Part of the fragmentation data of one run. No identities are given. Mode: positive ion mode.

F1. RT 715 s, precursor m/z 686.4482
87.0464 5
670.7783 5
671.1207 9
684.4403 4
686.4477 100

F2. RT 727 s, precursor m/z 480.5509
480.4887 5
480.5507 100

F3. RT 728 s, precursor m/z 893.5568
539.2436 100
540.2445 34
541.2529 8
614.2531 5
615.2589 31
616.2569 10
893.5565 40

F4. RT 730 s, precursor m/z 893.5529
539.2426 100
540.2456 31
541.2511 7
615.2567 27
616.2586 10
893.5524 36

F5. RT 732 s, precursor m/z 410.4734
410.4724 100

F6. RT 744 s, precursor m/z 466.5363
135.0045 3
242.2859 2
466.5354 100

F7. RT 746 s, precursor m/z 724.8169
685.4370 18
686.4434 9
709.4828 13
724.8097 100

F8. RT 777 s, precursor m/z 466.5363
466.4884 9
466.5352 100

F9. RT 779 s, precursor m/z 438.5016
135.0027 4
438.5038 100

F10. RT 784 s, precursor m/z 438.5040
135.0039 3
438.5036 100

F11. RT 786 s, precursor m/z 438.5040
184.8889 4
438.5042 100

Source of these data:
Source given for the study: food fermentation metagenome
Instrument: maXis
Material: plant
Food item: relief tonics
Method: C18 RP-UHPLC, positive mode, maXis Impact
Extract: ethanol
Data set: GFOP - Food - Plate6 chocolate tea egg
MassIVE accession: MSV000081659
